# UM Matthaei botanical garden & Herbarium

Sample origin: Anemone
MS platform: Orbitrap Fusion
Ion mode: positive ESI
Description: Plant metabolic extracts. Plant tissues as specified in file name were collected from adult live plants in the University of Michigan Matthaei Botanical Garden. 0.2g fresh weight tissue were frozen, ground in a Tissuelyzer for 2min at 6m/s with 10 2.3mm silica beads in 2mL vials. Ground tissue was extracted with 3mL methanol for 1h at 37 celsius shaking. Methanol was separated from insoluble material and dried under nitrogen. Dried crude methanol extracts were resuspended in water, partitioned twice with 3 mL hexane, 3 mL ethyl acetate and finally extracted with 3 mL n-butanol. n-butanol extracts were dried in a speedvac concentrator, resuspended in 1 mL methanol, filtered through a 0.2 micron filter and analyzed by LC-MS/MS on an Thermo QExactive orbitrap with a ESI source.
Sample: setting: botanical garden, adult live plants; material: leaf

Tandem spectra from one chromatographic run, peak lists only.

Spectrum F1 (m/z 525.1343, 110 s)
strong (>30%): 282.0486
medium (5-30%): 82.9149 90.8712 97.0821 335.0219 335.0600 365.9533 410.4272 423.4868 468.0561

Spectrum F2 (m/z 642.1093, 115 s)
strong (>30%): 348.0141 378.0242
medium (5-30%): 182.0816 263.9931 275.9930 290.0081 299.9930 330.0049 366.0235
weak (<5%): 203.1394 203.9716 215.9713 293.0614 462.9767

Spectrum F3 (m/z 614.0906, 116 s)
strong (>30%): 217.9636 339.0136
medium (5-30%): 177.9687 222.9660 235.9740 260.9820 278.9925 288.9765 289.9845 307.9954 338.0053
weak (<5%): 239.0494 242.9919 296.0659

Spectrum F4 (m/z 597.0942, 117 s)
strong (>30%): 321.0086 369.0292
medium (5-30%): 237.0343 242.9985 266.9971 290.9962 293.0130 321.0546 335.0303 335.0635 339.0158 349.0709 351.0189 543.8785

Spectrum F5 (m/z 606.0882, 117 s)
strong (>30%): 299.9927 378.0248
medium (5-30%): 271.9988 275.9932 311.9931 318.0022 330.0042
weak (<5%): 71.9925 164.0318 225.0089 234.1500

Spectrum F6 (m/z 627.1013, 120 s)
strong (>30%): 303.0501 315.0386 333.0494 351.0155
medium (5-30%): 158.9967 194.9970 219.0180 255.0177 335.0044 369.0270 375.0588
weak (<5%): 148.9772 335.0602 351.0551

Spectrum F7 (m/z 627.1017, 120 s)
strong (>30%): 315.0388 333.0496 351.0155
medium (5-30%): 158.9966 213.0065 219.0173 255.0174 285.0276 303.0504 335.0011 369.0270 375.0600
weak (<5%): 177.0070 194.9977

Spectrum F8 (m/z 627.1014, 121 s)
strong (>30%): 315.0386 333.0495 351.0153
medium (5-30%): 158.9964 177.0069 194.9968 213.0070 219.0175 255.0181 303.0497 369.0269 375.0599
weak (<5%): 279.0402 285.0283

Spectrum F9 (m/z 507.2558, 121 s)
strong (>30%): 72.0815 231.1704
medium (5-30%): 86.0968
weak (<5%): 132.1021 185.1650 269.9544 304.2305 333.0482

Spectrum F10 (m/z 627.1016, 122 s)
strong (>30%): 303.0497 315.0392 333.0490 351.0154
medium (5-30%): 91.0048 158.9961 219.0176 255.0182 334.9515 334.9904 369.0247 375.0587 465.1061 538.5959

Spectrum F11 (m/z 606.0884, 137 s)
strong (>30%): 299.9929 378.0246
medium (5-30%): 271.9983 275.9930 290.0084 318.0035 330.0030
weak (<5%): 215.9718 281.9815 287.9926 302.0092 311.9926 348.0142 360.0128

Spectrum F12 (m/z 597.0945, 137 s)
strong (>30%): 321.0087 369.0298
medium (5-30%): 266.9977 290.9975 293.0132 309.0091 321.0551 339.0190 349.0707 351.0193 483.0616
weak (<5%): 242.9983 278.9977 367.0343

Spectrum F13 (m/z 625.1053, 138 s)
strong (>30%): 331.0110 349.0216
medium (5-30%): 234.9901 300.9996 378.0266 379.0275
weak (<5%): 228.9785 260.3287 289.3008 290.0086 291.0114 316.2289 348.0150 559.9469

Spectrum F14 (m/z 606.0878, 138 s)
strong (>30%): 299.9928 378.0246
medium (5-30%): 275.9926 330.0031
weak (<5%): 215.9730 249.2352 251.9709 287.9944 290.0106 311.9943 318.0029

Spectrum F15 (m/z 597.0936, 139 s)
strong (>30%): 321.0078 369.0295
medium (5-30%): 156.1125 156.9263 175.1692 186.0759 266.9992 293.0131 321.0580 334.8136 334.9880 335.0225 349.0713 351.0190

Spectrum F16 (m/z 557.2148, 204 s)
strong (>30%): 321.0859 557.2208
medium (5-30%): 201.0066 219.0181 237.0287 293.0908 311.0995 335.0203 339.0966
weak (<5%): 182.9971 334.9823 335.1051 423.4394 511.2105

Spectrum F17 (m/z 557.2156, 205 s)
strong (>30%): 321.0857 557.2200
medium (5-30%): 201.0068 219.0176 237.0275 293.0907 339.0968
weak (<5%): 182.9967 247.0120 311.1003 334.9846 335.0230 437.1289 511.2047

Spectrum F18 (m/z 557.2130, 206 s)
strong (>30%): 321.0857
medium (5-30%): 201.0068 219.0177 237.0283 293.0909 311.1019 339.0958 557.2197
weak (<5%): 247.0117 334.9957 359.1001 437.1338

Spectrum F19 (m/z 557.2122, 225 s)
strong (>30%): 293.0906 321.0858 511.2065
medium (5-30%): 215.0591 233.0699 275.0797 311.1012 335.1006 339.0955
weak (<5%): 293.0578 335.0650 347.1023 359.1005 419.1243

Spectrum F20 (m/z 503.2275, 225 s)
strong (>30%): 429.1540 503.2278
medium (5-30%): 259.1153 285.1109 341.1746 357.1340
weak (<5%): 137.0593 163.0392 267.1006 283.0599 313.0704 355.0809 387.1442 413.1958

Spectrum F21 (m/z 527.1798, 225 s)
strong (>30%): 301.0005 309.0630
medium (5-30%): 191.1426 231.0313 234.9901 252.9795 291.0520 312.9991 331.0100 343.0098 375.0739 379.0317 387.0739 427.1658

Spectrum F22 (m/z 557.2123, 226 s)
strong (>30%): 293.0908 321.0857 511.2067
medium (5-30%): 215.0588 275.0799 311.1021 335.1003 339.0962
weak (<5%): 233.0696 347.1022 359.1034 389.1123 403.1638 419.1236

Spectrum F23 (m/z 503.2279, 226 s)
strong (>30%): 429.1544 503.2281
medium (5-30%): 259.1151 283.0604 285.1116 341.1747 357.1328 387.1429
weak (<5%): 137.0597 185.0423 267.1005 323.1282 355.0810 413.1960

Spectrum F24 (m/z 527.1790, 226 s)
strong (>30%): 309.0631
medium (5-30%): 191.1427 231.0313 234.9902 243.0310 252.9785 291.0520 301.0008 312.9991 331.0114 375.0722 387.0742 427.1625 428.1695

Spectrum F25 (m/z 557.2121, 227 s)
strong (>30%): 293.0910 321.0859 511.2068
medium (5-30%): 137.0599 138.0632 215.0593 275.0815 311.1009 335.1020 339.0973 342.1407
weak (<5%): 175.0752 233.0696 312.1309

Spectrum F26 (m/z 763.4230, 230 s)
strong (>30%): 86.0971 207.1380 245.1861
medium (5-30%): 199.1818 747.4366
weak (<5%): 64.9517 132.1017 168.0321 263.2923 521.7532

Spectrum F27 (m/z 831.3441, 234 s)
strong (>30%): 265.0526 323.0938 443.1355
medium (5-30%): 173.1320 263.0741 277.0526 281.0821 322.0851 325.0730 334.9597 334.9932 335.0951 425.1262 442.1288

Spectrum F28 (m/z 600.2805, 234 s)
strong (>30%): 407.1824
medium (5-30%): 317.1505 326.1561 406.1749 406.6765 407.6842 425.1482 427.1635 485.1694
weak (<5%): 189.1274 207.1381 303.1094 304.1174 443.1606

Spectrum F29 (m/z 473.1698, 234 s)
strong (>30%): 249.0798 307.1217 427.1638
medium (5-30%): 267.0908 325.1336 473.1665
weak (<5%): 98.9767 158.9968 177.0071 219.0181 280.1076 283.1211 309.1018 367.1413

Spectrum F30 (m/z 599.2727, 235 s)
strong (>30%): 406.1747
medium (5-30%): 207.1380 303.1095 316.1430 325.1483 406.6764 425.1482
weak (<5%): 123.0807 189.1275 323.1166 346.1539 365.1267

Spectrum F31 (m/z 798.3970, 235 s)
strong (>30%): 409.1832 410.1871 411.1984 412.2019
medium (5-30%): 349.0708
weak (<5%): 350.0743 747.2318

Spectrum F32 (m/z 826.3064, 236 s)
strong (>30%): 296.0706 314.0812 338.0811 422.1022 440.1133
medium (5-30%): 233.9815 263.0368 278.0600 281.0467 320.0704 333.0783 364.0955 374.0816 392.0921

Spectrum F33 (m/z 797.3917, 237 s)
strong (>30%): 409.1834 411.1981
medium (5-30%): 408.1898 410.1868
weak (<5%): 349.0712 407.1812 407.6842 408.6922

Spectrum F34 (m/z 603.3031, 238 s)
strong (>30%): 215.0934 399.1853 408.1905
medium (5-30%): 294.1041 318.1590 392.1961 399.6866 401.2015 408.6921 410.2060 411.1686 429.1801
weak (<5%): 207.1378 409.1972

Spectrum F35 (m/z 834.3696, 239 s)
strong (>30%): 193.1590 300.1016 324.1021 408.1231 426.1344
medium (5-30%): 99.0811 133.1020 175.1486 215.9718 282.0918 306.0933 320.1062
weak (<5%): 233.9810 278.0090

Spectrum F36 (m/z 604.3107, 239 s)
strong (>30%): 215.0934 400.1906 401.2039 409.1990 410.2046 429.1789
medium (5-30%): 133.1013 175.1481 191.1429 392.1951 408.6919 409.7006 410.7073 411.1679

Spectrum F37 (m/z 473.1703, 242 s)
strong (>30%): 249.0798 307.1219 427.1627 473.1707
medium (5-30%): 158.9963 177.0070 219.0173 265.1105 267.0913 283.1219 295.0602 325.1327 409.1514 445.1733

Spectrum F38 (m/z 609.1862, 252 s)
strong (>30%): 419.1376
medium (5-30%): 386.1030 401.1252 404.1126 437.1484 563.1814
weak (<5%): 135.1182 167.9144 281.7703 437.7115 447.1059 489.1120

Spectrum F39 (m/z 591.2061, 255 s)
strong (>30%): 591.2009
medium (5-30%): 161.0597 193.0860 215.0679 394.1232 411.1412 413.1556
weak (<5%): 184.0490 185.0574 201.0365 203.0515 216.0750 219.0622 555.2365

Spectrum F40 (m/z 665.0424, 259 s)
strong (>30%): 374.9787 416.9901 428.9904 452.9911 532.9990
medium (5-30%): 356.9681 388.9597 392.9908 456.9867 471.0013 593.6075

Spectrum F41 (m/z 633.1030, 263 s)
strong (>30%): 331.0635
medium (5-30%): 163.0002 181.0106 239.0526 313.0530 325.0318 331.0981
weak (<5%): 269.0628 334.9002 380.1302 395.0666

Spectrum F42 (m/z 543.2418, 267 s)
strong (>30%): 543.2387
medium (5-30%): 335.0946 513.2311
weak (<5%): 103.0475 162.2082 177.0897 272.2751

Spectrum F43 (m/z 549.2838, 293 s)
strong (>30%): 297.1600 313.1548 549.2864
medium (5-30%): 137.0598 253.1694 475.2092 478.1610
weak (<5%): 122.0975 151.0381 167.0699 191.0700 269.1651 357.1331 431.2168

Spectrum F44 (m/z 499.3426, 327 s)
strong (>30%): 81.0703 95.0861 107.0859 109.1016 123.1170 173.0963 263.1639 315.1961 317.2109 439.3208 499.3469
medium (5-30%): 121.1016 213.1275 369.2433

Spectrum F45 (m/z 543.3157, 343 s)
strong (>30%): 381.2613 543.3151
medium (5-30%): 335.0404
weak (<5%): 82.9185 85.0001 98.0205 99.0897 176.9934 193.0167 334.9980 421.1113

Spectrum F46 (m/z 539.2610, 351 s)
strong (>30%): 267.1128 285.1236 303.1340
medium (5-30%): 241.1331 335.0484
weak (<5%): 335.0075 447.1750

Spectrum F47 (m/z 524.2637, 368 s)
strong (>30%): 277.1799 351.2168 383.2429
medium (5-30%): 137.0596 184.0737 231.1747 249.1853 295.1900 320.2217 335.0807
weak (<5%): 104.1072 203.1795 351.2607 492.2371

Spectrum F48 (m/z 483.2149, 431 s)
strong (>30%): 231.9891 330.0626 368.1142 460.1978
medium (5-30%): 155.1431 312.0506 335.0851 386.1247 442.1885 483.2139
weak (<5%): 99.0810 213.9793 255.0049 409.1414

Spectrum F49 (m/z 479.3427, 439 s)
strong (>30%): 136.0618 303.0499 479.3420
medium (5-30%): 137.0661 405.2690
weak (<5%): 85.0290 113.0235 159.0288 187.1326 195.1380 196.1412 269.2100 270.2138

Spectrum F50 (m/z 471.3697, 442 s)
strong (>30%): 171.0140 239.1130 471.3692
medium (5-30%): 69.0707 153.0034 155.0190 221.1026 267.1127 341.1877
weak (<5%): 57.0706 97.1017 335.0272 335.0613 405.2872

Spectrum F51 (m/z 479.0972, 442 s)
strong (>30%): 303.0501 479.0961
medium (5-30%): 402.0566
weak (<5%): 85.0289 113.0235 159.0289 217.0150 293.0457

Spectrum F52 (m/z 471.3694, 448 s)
strong (>30%): 171.0141 239.1131 471.3688
medium (5-30%): 83.0862 153.0035 155.0194 221.1026
weak (<5%): 97.1017 111.1173 194.0297 262.1296 381.3558 405.2845 453.3597

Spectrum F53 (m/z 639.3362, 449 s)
strong (>30%): 299.0741 639.3349
medium (5-30%): 335.0636 335.0968 565.2580
weak (<5%): 82.9149 121.8365 158.0205 173.0123 174.2227

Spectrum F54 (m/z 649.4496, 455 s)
strong (>30%): 177.0885 193.1198 207.0992 223.1304 253.1409
medium (5-30%): 131.1069 269.1722 299.1828 369.2253
weak (<5%): 59.0500 251.1252 283.1518 297.1678

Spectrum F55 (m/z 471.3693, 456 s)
strong (>30%): 171.0141 239.1130 471.3683
medium (5-30%): 153.0036 155.0193 221.1024
weak (<5%): 69.0707 83.0862 97.1016 194.0302 262.1289 381.3551 405.2853 453.3569

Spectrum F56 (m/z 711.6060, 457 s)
strong (>30%): 69.0455 711.6064
medium (5-30%): 173.0100 459.3239
weak (<5%): 70.0487 157.0150 379.3151 381.3115 409.2978 693.6000

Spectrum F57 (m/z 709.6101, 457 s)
strong (>30%): 709.6091
medium (5-30%): 171.0139 407.3007 457.3278 691.5981
weak (<5%): 153.0035 155.0192 173.0101 321.3314 379.3139 409.2993 459.3242 669.2200 691.7066

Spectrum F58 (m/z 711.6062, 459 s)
strong (>30%): 69.0455 711.6066
medium (5-30%): 173.0100 459.3229 693.5962
weak (<5%): 157.0151 409.3014

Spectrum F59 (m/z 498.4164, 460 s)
strong (>30%): 171.0141 239.1131 475.4001
medium (5-30%): 153.0036 155.0191 221.1025 223.1182 391.3062
weak (<5%): 137.0087 194.0304 407.2990

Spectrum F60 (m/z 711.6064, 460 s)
strong (>30%): 69.0455 459.3239 711.6069
medium (5-30%): 173.0097 693.5993
weak (<5%): 70.0488 157.0151 381.3097 409.2988

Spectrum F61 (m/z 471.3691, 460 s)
strong (>30%): 171.0141 239.1130 471.3683
medium (5-30%): 83.0862 153.0034 155.0191 194.0299 221.1025 297.1310
weak (<5%): 69.0707 97.1018 262.1287 374.1032 453.3593

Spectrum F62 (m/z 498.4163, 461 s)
strong (>30%): 171.0141 239.1131 475.4004
medium (5-30%): 153.0036 155.0192 221.1026 223.1183 391.3061
weak (<5%): 137.0084 194.0301 262.1294 407.3010 457.3883

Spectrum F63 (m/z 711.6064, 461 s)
strong (>30%): 69.0455 711.6066
medium (5-30%): 173.0098 459.3240
weak (<5%): 157.0154 409.2968 693.5923

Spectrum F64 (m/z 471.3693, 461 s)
strong (>30%): 171.0141 239.1131 471.3689
medium (5-30%): 83.0862 153.0036 155.0192 221.1026 297.1310
weak (<5%): 69.0706 97.1017 194.0301 262.1291 381.3565 453.3590

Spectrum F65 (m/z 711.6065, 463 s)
strong (>30%): 69.0455 711.6072
medium (5-30%): 173.0097 459.3241 693.6012
weak (<5%): 157.0152 379.3149 409.2978

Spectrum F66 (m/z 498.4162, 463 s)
strong (>30%): 171.0141 239.1131 475.4002
medium (5-30%): 153.0035 155.0192 221.1025 223.1181 391.3061
weak (<5%): 137.0083 194.0301 262.1294 407.3009 457.3871

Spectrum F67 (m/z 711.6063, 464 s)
strong (>30%): 69.0455 711.6069
medium (5-30%): 173.0097 459.3238 693.5999
weak (<5%): 70.0488 157.0149 379.3161 381.3121 409.2990

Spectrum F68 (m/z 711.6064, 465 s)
strong (>30%): 69.0455 459.3237 711.6065
medium (5-30%): 173.0100 693.5955
weak (<5%): 70.0488 157.0150 409.2982

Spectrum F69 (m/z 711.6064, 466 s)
strong (>30%): 69.0455 459.3240 711.6067
medium (5-30%): 173.0098 693.5945
weak (<5%): 70.0488 157.0146 379.3124 381.3146 409.2990

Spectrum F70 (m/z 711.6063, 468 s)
strong (>30%): 69.0455 459.3238 711.6067
medium (5-30%): 173.0098 693.5981
weak (<5%): 70.0488 157.0148 379.3154 409.2968

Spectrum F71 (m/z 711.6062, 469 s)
strong (>30%): 69.0455 459.3237 711.6066
medium (5-30%): 173.0098 693.5963
weak (<5%): 157.0148 409.2967

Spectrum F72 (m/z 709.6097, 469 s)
strong (>30%): 709.6093
medium (5-30%): 171.0141 407.3008 457.3277 691.5987
weak (<5%): 153.0029 155.0189 157.0145 173.0098 379.3141 409.2982 459.3226

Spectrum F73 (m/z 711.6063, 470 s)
strong (>30%): 69.0455 459.3237 711.6068
medium (5-30%): 173.0097 693.5974
weak (<5%): 70.0487 157.0147 171.0129 379.3153 409.2974

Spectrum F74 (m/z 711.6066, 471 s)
strong (>30%): 69.0455 459.3238 711.6066
medium (5-30%): 173.0098 693.5972
weak (<5%): 70.0488 157.0149 171.0140 379.3141 409.2983

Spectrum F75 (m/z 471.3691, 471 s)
strong (>30%): 171.0140 239.1130 471.3690
medium (5-30%): 83.0861 153.0034 155.0191 194.0302 221.1024
weak (<5%): 69.0706 97.1017 262.1291 381.3550 405.2845 453.3568

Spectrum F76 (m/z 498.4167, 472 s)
strong (>30%): 171.0140 239.1130
medium (5-30%): 153.0035 155.0191 194.0301 221.1023 223.1180 391.3062 475.3999
weak (<5%): 137.0086 407.3001 457.3885

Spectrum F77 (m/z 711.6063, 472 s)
strong (>30%): 69.0455 711.6067
medium (5-30%): 173.0098 459.3238 693.5983
weak (<5%): 70.0487 157.0147 379.3143 409.2973

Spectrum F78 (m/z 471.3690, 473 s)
strong (>30%): 171.0140 239.1130 471.3692
medium (5-30%): 83.0862 153.0034 155.0191 194.0301 221.1023
weak (<5%): 69.0706 97.1017 262.1294 381.3550 405.2857 453.3574

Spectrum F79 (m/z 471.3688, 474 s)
strong (>30%): 171.0140 239.1130 471.3690
medium (5-30%): 83.0862 153.0035 155.0191 194.0303 221.1024 381.3556
weak (<5%): 69.0706 97.1015 262.1291 405.2851 453.3579

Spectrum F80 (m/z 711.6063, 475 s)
strong (>30%): 69.0455 459.3238 711.6064
medium (5-30%): 173.0097 693.5961
weak (<5%): 70.0487 157.0150 409.2991

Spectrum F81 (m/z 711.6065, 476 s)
strong (>30%): 69.0455 459.3238 711.6068
medium (5-30%): 173.0098 693.5996
weak (<5%): 157.0149 379.3143 409.2977

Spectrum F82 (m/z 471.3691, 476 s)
strong (>30%): 171.0141 239.1130 471.3693
medium (5-30%): 97.1018 153.0035 155.0192 194.0302 221.1025 381.3556 453.3588
weak (<5%): 83.0862 172.1156 262.1289 405.2855

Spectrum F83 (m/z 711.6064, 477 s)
strong (>30%): 69.0455 459.3237 711.6064
medium (5-30%): 173.0098 693.5972
weak (<5%): 70.0488 157.0150 379.3130 409.2968

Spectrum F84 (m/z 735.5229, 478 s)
strong (>30%): 177.0884 193.1198 223.1303 253.1408
medium (5-30%): 131.1068 207.0991 239.1613 269.1722
weak (<5%): 59.0500 209.1510 251.1253 267.1568 339.2134 369.2241

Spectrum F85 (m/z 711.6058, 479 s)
strong (>30%): 69.0455 459.3238 711.6069
medium (5-30%): 173.0099 693.5981
weak (<5%): 157.0149 171.0137 379.3159 409.2956

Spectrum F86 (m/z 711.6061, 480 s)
strong (>30%): 69.0455 459.3237 711.6065
medium (5-30%): 173.0099 693.5959
weak (<5%): 157.0148 379.3140 409.2982

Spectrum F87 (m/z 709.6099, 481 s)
strong (>30%): 709.6096
medium (5-30%): 171.0140 173.0098 407.3008 457.3278 691.5984
weak (<5%): 153.0036 155.0188 157.0147 321.3271 379.3145 400.2636 409.2980 459.3231

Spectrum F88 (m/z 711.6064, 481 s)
strong (>30%): 69.0455 459.3237 711.6071
medium (5-30%): 173.0098 693.5977
weak (<5%): 157.0150 171.0138 379.3140 409.2987

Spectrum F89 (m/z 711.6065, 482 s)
strong (>30%): 69.0455 459.3236 711.6066
medium (5-30%): 173.0098
weak (<5%): 157.0149 409.2967 693.5984

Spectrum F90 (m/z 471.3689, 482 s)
strong (>30%): 171.0141 239.1131 471.3693
medium (5-30%): 83.0862 153.0035 155.0191 221.1024 381.3559
weak (<5%): 69.0706 97.1017 172.1155 194.0303 262.1288 453.3592

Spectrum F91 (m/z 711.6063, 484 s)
strong (>30%): 69.0455 459.3237 711.6072
medium (5-30%): 173.0098 693.5957
weak (<5%): 157.0150 409.2971
